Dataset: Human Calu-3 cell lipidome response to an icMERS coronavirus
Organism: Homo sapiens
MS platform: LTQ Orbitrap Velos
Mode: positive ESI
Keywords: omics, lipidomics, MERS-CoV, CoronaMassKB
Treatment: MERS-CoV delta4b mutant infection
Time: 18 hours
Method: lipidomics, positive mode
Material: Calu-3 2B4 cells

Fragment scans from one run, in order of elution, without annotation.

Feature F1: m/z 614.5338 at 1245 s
140.049 5
363.316 3
389.439 2
460.455 11
461.490 1
475.455 30
476.490 3
501.514 9
502.474 100
503.474 10
542.709 2
557.419 1
597.544 4
599.547 3

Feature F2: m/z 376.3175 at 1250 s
91.054 1
244.998 1
293.187 1
314.145 1
316.161 6
321.029 4
334.171 2
376.318 100

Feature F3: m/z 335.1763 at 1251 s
205.141 6
213.203 5
215.155 7
223.031 25
237.231 7
243.188 56
251.249 5
265.312 6
271.215 41
277.129 17
279.138 100
281.179 5
299.358 14
317.306 54

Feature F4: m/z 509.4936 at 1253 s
230.201 10
254.198 71
255.208 100
256.209 71
327.085 8
368.238 8
387.369 21
433.457 8
449.410 23
450.389 9
467.193 26
473.438 7
491.341 54
492.314 40

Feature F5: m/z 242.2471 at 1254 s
69.003 6
74.044 15
88.097 100
100.088 7
102.013 91
109.050 4
111.118 9
116.055 28
130.174 14
139.049 5
156.136 5
158.145 26
172.072 7
225.255 8

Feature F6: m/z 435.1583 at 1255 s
147.117 10
148.120 11
223.052 5
224.055 6
244.998 31
246.001 11
247.002 6
280.118 5
321.029 9
322.032 10
377.091 5
378.095 26
379.097 10
435.159 100

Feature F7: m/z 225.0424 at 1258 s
105.078 8
123.140 12
137.051 9
164.198 10
165.163 15
168.139 12
179.108 11
182.235 8
183.198 13
189.126 27
207.145 100
208.140 41
209.020 91
210.999 13

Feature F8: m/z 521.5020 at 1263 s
242.183 17
245.180 7
263.187 15
280.233 100
461.426 2
463.356 2
485.417 1
489.471 1
503.436 5
504.416 2

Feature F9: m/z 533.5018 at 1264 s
179.187 1
219.147 2
237.138 3
245.138 7
254.194 51
263.198 17
279.298 1
280.225 100
473.455 1
474.436 1
497.420 1
515.357 5
516.416 2

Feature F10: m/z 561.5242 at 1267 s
149.113 1
165.170 2
245.226 7
246.178 10
247.240 6
263.225 13
264.237 18
265.222 9
280.234 52
281.236 100
282.240 54
501.488 2
503.386 1
543.481 2

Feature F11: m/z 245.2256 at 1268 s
121.059 31
133.002 28
135.039 20
147.033 57
149.064 39
161.073 79
162.090 32
163.097 47
164.123 21
175.083 100
176.061 40
189.129 51
190.119 26
203.199 30

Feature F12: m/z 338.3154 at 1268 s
186.078 17
206.181 17
212.033 22
224.030 15
226.104 28
240.110 18
254.168 19
266.195 17
282.239 56
294.342 16
296.219 19
310.323 15
320.263 100
321.336 74

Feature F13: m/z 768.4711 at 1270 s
184.050 25
432.167 25
465.324 32
485.239 30
487.487 24
488.438 84
489.398 100
627.696 27
670.609 40
684.401 23
708.501 28
709.678 38
750.672 43
751.560 26

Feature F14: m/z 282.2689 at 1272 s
150.089 2
151.068 2
165.168 2
166.104 2
170.126 2
171.128 2
180.122 2
185.222 2
222.243 5
245.202 2
246.210 44
247.217 16
264.247 100
265.243 34

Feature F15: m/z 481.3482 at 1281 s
340.414 8
341.294 13
342.243 9
349.297 8
407.259 17
409.312 54
410.397 9
421.286 100
423.481 10
425.207 14
445.404 8
462.492 18
463.475 62
464.340 20

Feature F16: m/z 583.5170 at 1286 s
219.128 72
266.925 38
280.330 37
287.327 31
304.266 84
444.681 33
473.342 40
485.429 25
498.417 29
509.423 37
523.501 92
525.456 31
565.485 100
566.537 58

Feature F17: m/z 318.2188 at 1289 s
149.094 17
165.134 12
177.219 15
179.180 16
191.222 13
206.225 18
208.185 13
258.233 21
259.207 12
283.240 24
285.334 66
299.301 18
300.307 100
301.292 89

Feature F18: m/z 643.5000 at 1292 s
377.253 6
378.261 3
402.261 1
445.316 40
458.323 1
475.314 7
489.379 11
501.379 4
514.384 1
531.377 74
557.440 15
571.457 1
587.439 1
643.502 100

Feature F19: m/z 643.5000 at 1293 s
377.281 2
378.290 5
445.376 13
475.357 4
489.435 2
501.427 4
531.402 100
557.508 10
587.598 1
613.496 1

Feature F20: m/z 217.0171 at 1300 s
57.084 9
85.055 6
105.008 10
118.964 47
131.083 5
133.001 100
147.104 92
155.053 8
157.014 10
161.052 50
173.128 7
175.215 26
189.137 9
199.056 8

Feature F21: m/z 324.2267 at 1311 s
123.127 12
170.077 14
184.178 21
212.196 22
226.189 36
254.254 27
265.312 13
266.252 15
268.190 49
282.328 42
288.353 18
305.376 37
306.272 100
307.214 26

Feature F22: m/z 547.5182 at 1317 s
179.205 1
233.272 1
245.251 9
251.223 2
263.240 16
268.243 39
280.263 100
281.086 1
529.493 2
530.450 2

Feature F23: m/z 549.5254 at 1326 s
245.268 5
246.234 9
247.281 3
263.221 9
264.301 14
265.234 7
268.255 22
269.265 44
270.325 20
280.263 50
281.263 100
282.258 52
489.401 4
531.484 11

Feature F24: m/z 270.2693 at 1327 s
123.070 3
129.059 4
151.125 4
170.136 4
178.231 5
185.161 5
199.193 4
213.236 4
233.239 5
234.239 36
235.170 55
251.190 4
252.194 63
253.201 100

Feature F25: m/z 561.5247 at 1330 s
245.227 6
246.218 8
263.250 10
264.283 16
265.191 8
280.227 60
281.223 100
282.220 62
427.276 4
501.495 4
525.588 3
526.526 5
543.360 18
544.542 23

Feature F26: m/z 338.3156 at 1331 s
212.199 12
226.075 18
240.165 10
254.145 9
268.260 18
275.333 9
278.308 7
282.339 28
296.315 21
302.284 12
303.290 14
310.242 18
320.236 100
321.262 68

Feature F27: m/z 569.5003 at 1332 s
269.025 15
302.170 22
465.348 14
483.348 17
484.269 15
485.197 19
509.422 30
511.396 28
513.338 16
523.413 13
534.414 13
551.377 100
552.513 46
553.421 13

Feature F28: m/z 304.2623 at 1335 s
169.094 4
173.097 13
174.099 10
189.164 6
201.128 99
202.131 100
205.830 5
219.139 5
232.157 5
259.779 5
287.237 21

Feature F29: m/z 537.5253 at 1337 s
104.107 36
128.953 24
149.045 19
184.074 100
185.077 30
281.052 29
282.052 36
299.061 26
300.063 42
405.332 42
416.036 24
419.851 31
463.374 40
477.395 21

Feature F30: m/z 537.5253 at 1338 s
234.212 3
252.211 4
253.265 2
268.211 55
269.192 100
270.203 56
405.341 2
463.492 3
477.342 9
479.429 2
504.066 3
519.442 13
520.207 12
521.198 3
